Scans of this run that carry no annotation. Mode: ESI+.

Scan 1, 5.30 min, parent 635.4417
m/e|intensity
635.4412|1000
594.4906|69
594.4603|342
594.4281|489
594.3888|119
594.3097|75
577.3969|80
539.4926|158
539.4445|203
539.3898|100
522.4180|165
443.3104|357
441.3009|93
391.2988|79
309.2409|102
277.2119|151
249.2178|70
235.1668|360
234.1150|71
179.1071|71
177.0897|220
59.0622|368

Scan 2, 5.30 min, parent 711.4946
m/e|intensity
711.4929|1000
709.2264|9
704.5244|154
670.4680|50
653.4410|127
184.0726|30
59.0628|56

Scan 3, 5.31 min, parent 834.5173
m/e|intensity
834.5233|945
828.5552|1000
812.5291|99
795.5162|30
711.4987|57
693.4888|195
671.4980|30
649.5190|605
623.5038|282
184.0730|144

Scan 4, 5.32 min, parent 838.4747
m/e|intensity
838.4829|337
834.5255|1000
828.5554|607
812.5251|50
780.5425|67
693.4872|305
649.5212|979
623.5031|129
184.0728|30

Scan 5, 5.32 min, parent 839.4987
m/e|intensity
839.5059|142
834.6179|44
834.5248|932
828.5507|593
821.5249|24
812.5208|32
780.5430|143
779.5433|21
711.4988|29
693.4885|259
653.5460|27
650.5215|84
649.5191|1000
623.5035|111
184.0718|38

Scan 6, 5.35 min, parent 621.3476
m/e|intensity
621.3453|1000
565.2453|33
509.1850|42
453.1223|12
447.3464|123
447.2889|9
415.1781|30
413.2652|280
366.3722|30
366.2640|17
337.1947|10
335.1732|9
307.1900|16
301.1412|15
289.1773|14
239.0807|17
229.0979|10
225.0652|18
223.0542|9
173.0345|8
149.0226|67
59.0619|8

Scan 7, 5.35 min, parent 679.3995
m/e|intensity
653.4410|748
621.3449|1000
509.1818|35
447.3588|24
415.1796|33
413.2657|106
119.0858|21
59.0623|183

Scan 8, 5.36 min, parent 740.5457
m/e|intensity
740.5449|1000
701.5587|548
701.4597|11
679.3715|460
653.4422|139
621.3440|199
413.2618|15
184.0720|246
88.1126|151

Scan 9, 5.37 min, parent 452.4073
m/e|intensity
452.4057|248
435.3269|20
383.3324|1000
383.2574|24
366.3774|71
366.3572|21
301.1429|292
182.1170|192
149.1307|24

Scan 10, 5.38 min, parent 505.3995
m/e|intensity
505.4019|395
470.3683|106
452.4115|372
452.3216|42
383.3961|44
383.3318|723
383.2487|36
383.2183|51
366.3720|55
301.1448|227
247.2477|43
239.1489|46
182.1195|272
59.0627|1000

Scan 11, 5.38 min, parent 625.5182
m/e|intensity
625.5202|1000
534.4906|48
534.4703|53
534.4388|84
534.3876|24
534.3525|48
517.4781|28
517.3441|24
505.4667|21
505.4468|61
505.4179|223
505.3903|109
505.3446|30
505.3206|49
452.4113|240
383.3307|436
366.3763|64
339.2878|89
301.1440|135
182.1154|98
119.0890|40
59.0632|70

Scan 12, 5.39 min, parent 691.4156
m/e|intensity
691.4070|83
689.5601|1000
675.4254|86
625.5247|52
413.2670|137
301.1428|47
185.0768|22
184.0731|521

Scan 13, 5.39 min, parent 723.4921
m/e|intensity
691.5637|261
691.4252|68
691.3961|76
689.5606|1000
675.4143|95
625.5220|59
413.2661|260
301.1418|94
186.0768|22
185.0748|54
184.0738|273

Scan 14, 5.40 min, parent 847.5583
m/e|intensity
847.5621|68
788.5384|159
778.5334|203
771.5166|90
730.5309|26
728.5236|48
647.4952|23
599.5052|1000
313.2746|91

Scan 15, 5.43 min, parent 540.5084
m/e|intensity
540.5029|73
491.4406|49
478.3919|96
469.4434|23
469.4063|20
469.3842|49
469.3615|138
469.3332|300
429.3740|1000
429.2226|50
411.3600|80
391.2819|149
303.2381|29
301.1489|27
253.1067|38
215.1296|22
191.1083|28
165.0905|103
149.0244|33
59.0646|123

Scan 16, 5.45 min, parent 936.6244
m/e|intensity
936.6201|341
900.5521|296
878.5661|1000
841.4774|89
717.4857|111
184.0726|86

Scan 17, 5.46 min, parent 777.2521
m/e|intensity
742.1958|688
520.1411|117
504.1091|305
503.1160|184
446.1288|540
445.1238|575
430.0914|469
429.0836|511
372.1015|959
371.0998|1000
360.0357|273
356.0665|776
355.0710|776
300.0638|169
299.0591|244
298.0778|222
297.0772|190
286.0067|104
285.0033|147
224.0649|185
223.0640|387
167.0545|186

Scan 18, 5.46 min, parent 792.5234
m/e|intensity
792.5166|1000
777.2330|463
742.2017|59
607.5091|41
603.5170|32
504.1161|34
503.1008|30
446.1198|91
445.1258|48
430.0882|71
429.0872|39
385.2737|468
372.1011|112
371.1012|113
360.0279|45
359.0315|61
356.0707|85
355.0678|111
310.2731|107
300.0595|47
299.0631|69
184.0740|32

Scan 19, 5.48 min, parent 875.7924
m/e|intensity
860.5413|719
854.5663|730
843.4829|33
792.5199|58
777.2286|25
675.5323|1000
624.5150|28

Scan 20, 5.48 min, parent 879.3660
m/e|intensity
876.7706|233
696.5065|20
569.3434|46
568.3405|36
551.3319|36
550.3279|29
185.0744|263
184.9616|39
184.8562|45
184.0723|1000
124.9993|72
86.0969|29

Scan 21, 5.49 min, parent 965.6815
m/e|intensity
965.6751|27
881.5817|1000
878.5709|427
696.5095|24
186.0765|33
185.0757|52
184.0729|203

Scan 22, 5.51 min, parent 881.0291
m/e|intensity
877.7687|36
696.5049|92
695.5046|34
186.0777|112
185.0764|260
184.0736|1000
125.0001|32

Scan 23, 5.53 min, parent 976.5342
m/e|intensity
976.5399|1000
916.5202|54
881.5764|371
880.5755|478
878.5705|23
857.4461|13
696.5069|13
695.5055|17
648.2957|22
550.3312|28
185.0768|14
184.0732|52

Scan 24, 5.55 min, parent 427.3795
m/e|intensity
427.3857|854
315.2559|380
315.2383|54
203.1383|131
203.1250|1000
185.1196|708
139.1095|707
131.0835|35
121.0986|253
101.0613|31
59.0626|230
57.0738|162

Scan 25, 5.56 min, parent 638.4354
m/e|intensity
638.4319|565
621.3088|1000
609.3818|855
568.3605|57
565.2483|133
551.3275|657
509.1862|145
495.2662|281
453.1222|46
439.2001|408
383.1418|121
335.1784|40
327.0783|49
279.1143|37
271.2038|26
223.0499|23
88.1126|169

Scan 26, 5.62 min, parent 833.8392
m/e|intensity
750.5641|1000
730.5378|342
649.5145|52
186.0775|92
185.0751|138
184.0723|472

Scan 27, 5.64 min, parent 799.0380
m/e|intensity
784.5286|343
756.5527|1000
599.4970|28
219.1736|834
203.1431|22
184.0728|55

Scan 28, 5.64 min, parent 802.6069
m/e|intensity
799.9987|65
785.5286|631
784.5286|43
756.5576|44
729.4677|206
728.4628|28
673.4055|46
617.3396|30
567.3613|43
561.2801|29
221.1559|50
221.0332|24
220.1763|852
220.0288|98
219.8062|32
219.7939|45
219.1740|1000
204.1462|35
203.1432|87

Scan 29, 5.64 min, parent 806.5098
m/e|intensity
802.5587|48
588.3431|22
370.1735|25
221.1813|27
220.1774|535
219.1742|1000
204.1457|26
203.1427|61
186.0777|31
185.0761|64
184.0736|417

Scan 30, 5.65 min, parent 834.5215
m/e|intensity
822.4847|767
806.5461|1000
649.5155|132
184.0721|69

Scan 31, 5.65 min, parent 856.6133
m/e|intensity
854.5718|1000
185.0758|24
184.0733|374

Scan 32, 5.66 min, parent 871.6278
m/e|intensity
871.6201|40
858.5081|1000
856.5753|143
854.5709|36
815.4647|150
717.4899|332
695.5060|26

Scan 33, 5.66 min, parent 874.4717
m/e|intensity
874.4776|468
871.6252|58
858.5064|1000
856.5810|108
854.5772|28
831.4363|26
815.4628|133
717.4835|291
695.5068|24
503.1869|52

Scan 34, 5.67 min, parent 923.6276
m/e|intensity
923.6232|257
874.5896|317
874.4761|1000
871.6189|71
858.5057|807
856.5806|101
854.5679|26
836.5237|701
831.4598|26
815.4656|122
717.4846|217
695.5057|531
503.1871|114

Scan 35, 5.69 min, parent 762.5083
m/e|intensity
762.5131|1000
718.5863|581
717.5903|408
704.5788|479
703.5773|64
700.5859|43
699.5839|36
621.4875|710
577.5190|452
185.0770|40
184.0728|336

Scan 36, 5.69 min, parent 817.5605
m/e|intensity
817.5500|194
792.5570|1000
762.5137|110
744.4582|27
718.5918|24
717.5908|20
704.5762|57
628.5419|21
621.4904|88
577.5198|49
219.1741|96
184.0727|240
179.1058|21

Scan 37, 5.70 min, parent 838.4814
m/e|intensity
830.5724|558
780.5552|331
697.5087|1000
696.5083|127
695.5038|72
184.0734|130

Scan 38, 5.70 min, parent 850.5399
m/e|intensity
838.5312|619
830.5729|57
792.5562|65
780.5542|187
697.5114|1000
696.5025|127
695.5034|76
184.0728|54

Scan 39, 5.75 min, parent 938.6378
m/e|intensity
880.5853|454
836.5427|157
753.5735|187
695.5009|241
651.5368|1000
341.3073|26
184.0734|40

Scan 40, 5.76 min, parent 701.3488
m/e|intensity
684.4684|494
662.9482|114
662.5721|153
549.4080|174
532.3917|68
416.3204|60
415.3232|91
414.3343|30
184.0910|156
184.0751|1000
120.0886|341
119.0867|182
59.0673|46

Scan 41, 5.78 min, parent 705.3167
m/e|intensity
703.3293|32
687.5685|48
186.0780|147
185.0765|344
184.0736|1000
125.0003|23

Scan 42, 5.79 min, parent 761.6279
m/e|intensity
725.5569|517
705.5833|27
703.5742|1000
666.4794|190
542.4871|111
184.0734|321

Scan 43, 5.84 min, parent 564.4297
m/e|intensity
564.4361|756
547.4036|1000
472.8585|38
379.2107|251
361.2041|286
289.1795|249
211.0299|183
193.0162|387
167.1802|22
133.0899|37
120.9959|883
102.9953|44
97.0991|40
73.0288|32
57.0727|44
55.0230|26

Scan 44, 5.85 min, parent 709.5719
m/e|intensity
651.5351|1000
577.5201|937
564.4360|21
547.4022|23
187.0796|29
186.0772|197
185.0759|253
184.0731|570

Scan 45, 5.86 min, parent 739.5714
m/e|intensity
730.5910|1000
721.5298|26
709.5447|42
598.4908|670
597.4813|49
314.2778|32
313.2732|29
185.0757|60
184.0733|438

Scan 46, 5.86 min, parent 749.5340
m/e|intensity
749.5318|61
744.5558|1000
739.5297|483
730.5919|177
598.4884|302
597.4871|21
577.5178|427
184.0723|301

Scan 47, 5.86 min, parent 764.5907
m/e|intensity
764.5812|304
744.5575|128
739.5313|60
730.5973|22
706.5377|1000
623.4998|64
598.4874|30
579.5278|26
577.5193|105
184.0731|173

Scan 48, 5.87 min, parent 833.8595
m/e|intensity
807.5748|1000
806.5731|186
185.0753|30
184.0733|219

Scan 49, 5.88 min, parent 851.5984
m/e|intensity
834.5555|25
833.5991|535
807.5758|1000
806.5659|186
652.5374|81
184.0725|148

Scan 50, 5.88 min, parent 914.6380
m/e|intensity
914.6311|225
856.5853|758
851.5823|473
834.5231|22
833.6030|541
807.5764|1000
806.5707|158
764.4612|50
729.5804|87
652.5351|177
651.5478|31
184.0732|178

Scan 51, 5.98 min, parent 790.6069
m/e|intensity
790.5963|327
776.5369|113
732.5538|1000
649.5191|74
635.4967|121
605.5386|73
604.5355|39
404.3885|39
369.3501|248
184.0726|219

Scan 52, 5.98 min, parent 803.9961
m/e|intensity
792.5754|133
790.5883|120
775.5430|78
734.5609|90
732.5576|473
649.5193|46
605.5364|31
603.5363|1000
369.3532|63
184.0726|35

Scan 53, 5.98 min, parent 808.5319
m/e|intensity
805.9983|153
792.5689|22
732.5582|46
603.5370|77
186.0771|240
185.0753|427
184.9612|22
184.0727|1000
124.9996|58
86.0970|24

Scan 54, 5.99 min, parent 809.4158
m/e|intensity
806.9995|57
187.0795|26
186.0773|233
185.0759|370
184.0730|1000
124.9997|26

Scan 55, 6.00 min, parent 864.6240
m/e|intensity
864.6156|259
844.5267|27
822.5937|22
809.5781|45
806.5679|1000
723.5355|64
184.0730|119

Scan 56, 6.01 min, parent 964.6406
m/e|intensity
938.7188|26
938.5912|355
906.5973|24
864.6248|70
864.5717|33
807.5720|61
806.5651|1000
753.5744|467
723.5390|71
184.0730|23

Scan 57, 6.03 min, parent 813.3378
m/e|intensity
806.5726|115
628.5385|1000
627.5351|117
342.3089|53
341.3052|59
184.0733|49

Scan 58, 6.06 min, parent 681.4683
m/e|intensity
681.4717|1000
552.5081|109
133.0632|23
119.0860|678
117.0704|27

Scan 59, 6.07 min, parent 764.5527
m/e|intensity
717.5883|61
623.5041|1000
579.5311|52
339.2902|22
184.0731|323

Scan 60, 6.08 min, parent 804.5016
m/e|intensity
764.5344|948
745.4789|313
717.5892|46
623.5048|1000
621.4866|318
599.5073|24
579.5369|40
184.0726|76
146.9816|26

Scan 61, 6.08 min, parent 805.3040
m/e|intensity
802.9772|24
782.5696|100
764.5346|438
746.4797|627
745.4765|880
718.5950|63
717.5866|67
651.5326|41
623.5012|338
622.4849|574
621.4819|1000
600.5081|47
599.4999|75
184.0724|134
146.9809|74

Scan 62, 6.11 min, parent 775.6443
m/e|intensity
775.6463|40
758.5707|955
717.5897|271
184.0728|1000
124.9997|38

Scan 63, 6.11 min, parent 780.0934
m/e|intensity
775.6486|75
775.5643|38
775.5250|63
760.5791|40
759.5754|73
758.5721|1000
721.4813|328
717.5899|898
651.5308|49
597.4871|266
591.5386|267
575.5103|75
184.0730|382
146.9816|64

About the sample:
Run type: pooled QC
Method: QTOF positive mode
Title: Metabolomics Workbench ST000681 - GNPS - Retinal tissue knockout to study efflux of cholesterol (AGCA1/G1 double KO - TY and LysM cre)
Tags: Metabolomics Workbench, ST000681, MS analysis
